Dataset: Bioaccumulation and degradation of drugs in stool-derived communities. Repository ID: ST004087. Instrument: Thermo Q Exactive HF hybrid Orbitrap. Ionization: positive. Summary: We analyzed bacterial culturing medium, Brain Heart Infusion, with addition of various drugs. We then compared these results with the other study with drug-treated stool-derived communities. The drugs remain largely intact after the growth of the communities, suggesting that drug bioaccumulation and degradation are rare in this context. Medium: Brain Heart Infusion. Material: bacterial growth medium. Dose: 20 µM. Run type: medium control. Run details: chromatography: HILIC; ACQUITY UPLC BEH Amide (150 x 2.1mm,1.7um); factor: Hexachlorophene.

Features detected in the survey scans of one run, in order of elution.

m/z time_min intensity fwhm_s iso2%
221.9679 0.71 1.1e6 8 -
537.5342 0.71 6.7e5 2 -
414.1323 0.71 6.1e5 2 -
547.2795 0.71 5.8e5 4 -
194.0812 0.71 5.5e5 4 -
301.1757 0.71 5.4e5 4 -
280.1657 0.71 4.9e5 3 -
309.1450 0.71 4.7e5 4 -
264.1323 0.71 4.4e5 3 -
127.0867 0.71 3.8e5 4 -
114.0665 0.71 3.7e5 3 -
122.0966 0.72 3.9e6 4 -
128.0708 0.72 2.8e6 6 -
229.1548 0.72 2.2e6 5 -
201.1235 0.72 1.7e6 5 -
208.0970 0.72 1.2e6 5 -
236.0952 0.72 1.0e6 5 -
239.1391 0.72 9.7e5 5 -
228.1577 0.72 7.2e5 6 -
143.0816 0.72 7.1e5 4 -
250.1551 0.72 6.2e5 4 -
201.9757 0.72 6.1e5 1 -
191.1390 0.72 5.8e5 2 -
296.0693 0.72 5.4e5 4 -
218.9757 0.72 5.3e5 6 -
143.9593 0.72 4.3e5 10 -
169.9774 0.72 4.0e5 8 -
227.1391 0.73 4.4e6 6 -
168.0631 0.73 3.4e6 2 -
370.2339 0.73 1.3e6 8 -
213.1023 0.73 1.1e6 4 -
331.9154 0.73 1.1e6 2 -
342.0748 0.73 9.7e5 4 -
212.0918 0.73 6.9e5 11 -
368.9025 0.73 6.1e5 2 -
222.9720 0.73 4.8e5 2 -
282.1450 0.73 4.7e5 4 -
165.1024 0.73 4.2e5 3 -
309.1556 0.73 1.2e6 6 -
241.1699 0.73 1.0e6 5 -
301.0482 0.73 8.7e5 3 -
263.9987 0.73 7.9e5 2 -
237.1234 0.73 7.6e5 4 -
296.0329 0.73 4.7e5 2 -
229.0118 0.73 4.5e5 2 -
176.1183 0.73 4.4e5 3 -
124.0759 0.74 3.8e6 11 -
159.1129 0.74 1.2e6 7 -
198.1126 0.74 1.2e6 8 -
223.9884 0.74 8.7e5 9 -
195.1229 0.74 4.8e5 5 -
147.0918 0.74 4.1e5 5 -
123.1000 0.74 3.5e5 3 -
156.0656 0.75 3.9e6 3 -
174.0762 0.75 2.5e6 3 -
186.9810 0.75 1.6e6 17 -
196.0581 0.75 7.5e5 3 -
288.1344 0.75 6.6e5 5 -
132.0657 0.75 6.1e5 3 -
140.9958 0.75 5.3e5 15 -
113.0712 0.75 4.7e5 4 -
184.9856 0.75 3.7e6 17 -
296.1355 0.75 9.7e5 6 -
184.0969 0.75 6.7e5 7 -
141.9835 0.75 5.6e5 9 -
439.1324 0.75 4.3e5 2 -
103.9561 0.75 3.7e5 5 -
225.1424 0.75 3.7e5 3 -
169.0761 0.76 3.7e6 4 -
99.0638 0.76 4.2e5 4 -
270.1813 0.76 3.6e5 11 -
98.5124 0.77 2.8e6 9 -
89.5072 0.77 5.6e5 12 -
227.1543 0.77 3.6e6 6 -
252.1232 0.77 6.1e5 7 -
235.1078 0.77 5.8e5 7 -
345.0795 0.77 4.5e5 2 -
205.1701 0.78 3.8e6 5 -
138.9954 0.78 3.1e6 13 -
176.0918 0.78 2.4e6 2 -
158.0813 0.78 2.1e6 5 -
118.0654 0.78 1.9e6 27 -
139.9880 0.78 1.4e6 18 -
291.1551 0.78 1.2e6 8 -
261.1446 0.78 1.1e6 7 -
180.1020 0.78 1.1e6 5 -
359.2654 0.78 8.4e5 6 -
287.8889 0.78 8.1e5 10 -
247.1077 0.78 7.9e5 4 -
130.1592 0.78 7.3e5 8 -
291.1344 0.78 7.1e5 9 -
269.1133 0.78 6.5e5 2 -
335.0325 0.78 5.5e5 7 -
110.5221 0.78 5.0e5 18 -
280.1811 0.78 4.6e5 5 -
112.0760 0.78 4.6e5 7 -
376.0592 0.78 4.2e5 5 -
305.8995 0.78 3.7e5 11 -
198.0742 0.78 3.6e5 2 -
95.0608 0.79 5.6e5 12 -
88.1125 0.79 4.2e6 10 -
60.0450 0.79 2.8e6 7 -
180.9899 0.79 1.8e6 12 -
328.9155 0.79 1.5e6 10 -
97.9691 0.79 1.2e6 14 -
238.1075 0.79 9.8e5 5 -
255.1340 0.79 9.8e5 8 -
317.0304 0.79 9.6e5 5 -
234.1337 0.79 8.5e5 3 -
70.0656 0.79 6.9e5 11 -
327.1553 0.79 6.8e5 5 -
352.1632 0.79 4.2e5 2 -
287.1602 0.79 4.0e5 7 -
237.1346 0.79 3.6e5 7 -
473.1167 0.79 3.3e5 5 -
257.1498 0.80 2.4e6 4 -
130.0864 0.80 2.1e6 5 -
168.1133 0.80 2.0e6 3 -
113.9639 0.80 1.9e6 22 -
197.0922 0.80 1.8e6 3 -
441.2711 0.80 1.6e6 4 -
321.0696 0.80 1.6e6 3 -
336.1897 0.80 1.5e6 4 -
437.1169 0.80 1.4e6 4 -
493.2660 0.80 1.2e6 4 -
280.0433 0.80 1.2e6 4 -
211.1265 0.80 1.0e6 6 -
200.9958 0.80 1.0e6 13 -
210.1126 0.80 9.9e5 5 -
224.0118 0.80 7.2e5 16 -
194.1038 0.80 7.2e5 5 -
358.0568 0.80 7.0e5 4 -
455.2868 0.80 7.0e5 3 -
396.2131 0.80 6.8e5 4 -
279.1333 0.80 6.7e5 7 -
425.9721 0.80 6.2e5 7 -
246.1337 0.80 5.5e5 9 -
236.0530 0.80 5.5e5 4 -
345.2217 0.80 5.4e5 7 -
168.0657 0.80 5.3e5 5 -
319.1402 0.80 4.8e5 4 -
327.1341 0.80 4.8e5 3 -
252.1345 0.80 4.4e5 5 -
178.0864 0.80 4.2e5 4 -
196.0969 0.80 4.2e5 8 -
241.1184 0.80 4.0e5 11 -
425.2762 0.80 3.9e5 3 -
274.2741 0.80 3.8e5 7 -
226.1074 0.80 3.7e5 21 -
434.1955 0.80 3.7e5 4 -
402.2236 0.80 3.6e5 6 -
278.2117 0.80 3.4e5 6 -
307.9788 0.80 3.3e5 7 -
185.0970 0.81 4.4e6 3 -
110.0652 0.81 2.6e6 3 -
159.9693 0.81 1.9e6 15 -
423.1028 0.81 1.2e6 4 -
268.1293 0.81 4.1e5 4 -
303.1552 0.81 3.5e5 5 -
123.0967 0.82 3.4e5 3 -
86.0969 0.82 4.1e6 4 -
299.0327 0.82 1.8e6 5 -
271.1654 0.82 1.6e6 7 -
257.1650 0.82 1.5e6 8 -
266.1654 0.82 1.4e6 6 -
129.0660 0.82 9.1e5 5 -
328.1770 0.82 8.1e5 3 -
103.1314 0.82 7.2e5 24 -
267.1325 0.82 6.4e5 5 -
255.1705 0.82 5.7e5 7 -
366.2005 0.82 5.3e5 6 -
200.0854 0.82 3.9e5 4 -
387.0883 0.82 3.9e5 3 -
464.1284 0.82 3.9e5 2 -
270.0173 0.82 3.7e5 3 -
344.2182 0.83 3.1e6 8 -
245.1498 0.83 1.8e6 7 -
113.0349 0.83 1.1e6 4 -
192.0768 0.83 6.2e5 6 -
294.0537 0.83 6.0e5 5 -
249.0059 0.83 4.1e5 3 -
115.0869 0.84 1.7e6 5 -
277.1397 0.84 1.4e6 6 -
192.0690 0.84 1.3e6 6 -
340.0592 0.84 1.1e6 5 -
326.0434 0.84 1.0e6 5 -
480.1550 0.84 8.1e5 4 -
280.0376 0.84 6.8e5 4 -
187.1079 0.84 6.4e5 6 -
153.1023 0.84 4.4e5 8 -
239.1028 0.84 4.1e5 5 -
132.0656 0.84 3.5e5 3 -
179.0793 0.84 3.4e5 6 -
197.1109 0.85 2.4e6 6 -
285.0169 0.85 1.5e6 5 -
466.1409 0.85 9.8e5 5 -
337.1397 0.85 6.1e5 5 -
252.0844 0.85 4.6e5 5 -
360.0188 0.85 3.5e5 6 -
172.0969 0.86 1.5e6 7 -
